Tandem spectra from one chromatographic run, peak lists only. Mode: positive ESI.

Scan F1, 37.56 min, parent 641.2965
mz,intensity
249.2876,3
267.2141,64
339.9900,21
528.2990,1
583.3193,1
584.3458,11
585.3460,5
624.1967,100
624.8116,2

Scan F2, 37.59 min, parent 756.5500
mz,intensity
184.0272,100
571.4902,3
572.4808,12
573.4944,10
615.5370,2
695.5201,7
696.5021,79
697.4925,70

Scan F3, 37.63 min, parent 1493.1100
mz,intensity
703.7175,2
732.6019,45
733.5944,86
734.5808,84
735.6841,32
746.6625,5
747.5808,13
748.6389,11
749.6141,3
758.5833,37
759.6135,100
760.6074,99
761.6165,47
762.5551,1
772.7266,5
773.6788,15
774.6681,18
775.6968,5
790.6754,7
818.6975,2
819.6813,1
884.7095,2
885.7545,1
916.5317,8
917.6541,6
918.6639,2
942.7472,4
943.7416,5
944.7191,6
973.7775,7
1434.1326,16

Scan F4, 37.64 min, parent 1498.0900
mz,intensity
706.6621,3
707.6014,3
732.5995,67
733.5876,96
734.5768,49
735.3303,1
740.7058,2
746.7036,12
747.6600,13
748.6835,7
758.6200,3
764.6179,50
765.6025,100
766.5956,95
778.5774,9
779.6079,15
780.6434,12
791.0215,2
791.6644,4
792.7351,7
795.7281,2
806.8025,2
818.7462,2
819.8317,1
851.8562,1
857.7714,1
890.7135,1
915.6392,8
916.7656,6
917.7686,7
948.6239,4
949.7665,6
977.8668,2
1315.1854,2
1439.1096,13
1440.0282,2

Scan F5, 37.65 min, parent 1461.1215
mz,intensity
685.5800,2
702.7990,1
703.6199,50
717.5729,4
728.6064,2
729.6107,7
732.6045,5
746.6519,1
754.6819,2
755.6437,2
758.6276,73
759.7201,1
772.6648,8
861.7689,2
882.7389,1
886.7633,2
915.7296,6
941.6718,100
942.5835,2
1402.1887,2

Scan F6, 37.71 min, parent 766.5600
mz,intensity
184.0143,100
184.9924,16
185.9977,5
482.3932,1
524.3803,2
525.3948,4
526.3707,4
623.4841,2
624.5704,3
625.5530,30
706.5630,1
707.4493,2
749.5958,2
766.5652,2

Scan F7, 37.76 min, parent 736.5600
mz,intensity
103.0383,1
104.1065,1
124.9986,1
162.8423,1
184.0720,100
185.0756,43
186.0763,44
187.0799,11
188.0805,3

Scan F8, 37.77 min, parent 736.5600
mz,intensity
184.0116,100
185.0269,47
186.0059,52
187.0284,14
188.0273,3
595.4633,9
677.5163,2
718.4963,2
719.5505,1

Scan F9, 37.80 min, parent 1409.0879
mz,intensity
676.6423,2
677.5576,2
685.5974,2
702.7395,1
703.6178,59
704.6786,3
705.6749,3
706.5759,71
707.5911,2
717.5958,4
720.6510,9
732.5850,4
733.7196,2
809.7755,2
830.6537,1
886.6533,2
889.6088,100
890.3552,3
1350.0917,1

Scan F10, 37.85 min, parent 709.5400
mz,intensity
143.9626,1
172.0682,1
184.0718,100
185.0754,34
186.0761,30
187.0797,4
225.9255,1
302.1167,1
337.7176,1
349.0788,1
354.7264,1
501.0932,1
517.7077,1
554.4135,1
569.4883,1

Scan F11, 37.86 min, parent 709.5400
mz,intensity
184.0111,100
185.0085,44
186.0172,32
187.0286,6
625.4940,4
653.3858,2
691.5388,1
692.3181,1

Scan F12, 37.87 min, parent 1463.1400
mz,intensity
479.3747,4
686.7086,8
703.6639,13
704.7071,32
705.6527,17
706.6370,7
719.1652,5
729.6523,11
730.6661,13
731.5480,16
732.6363,18
733.5934,14
734.6470,3
745.6808,2
747.5992,3
757.0126,5
758.6688,26
759.7067,60
760.6008,8
773.5994,17
868.7179,4
884.6897,2
916.0500,7
916.8936,9
917.8904,12
941.7815,24
942.7131,100
943.6991,65
944.4017,3
1404.0243,5
1445.4812,5

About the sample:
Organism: Homo sapiens
Mass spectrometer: LTQ Orbitrap Velos
Preparation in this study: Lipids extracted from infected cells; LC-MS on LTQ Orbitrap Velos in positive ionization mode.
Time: 60 h post-infection
Dose: MOI 5
Strain: 2B4
Method: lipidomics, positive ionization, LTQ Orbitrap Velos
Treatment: icSARS-CoV infection
Material: cells
Dataset: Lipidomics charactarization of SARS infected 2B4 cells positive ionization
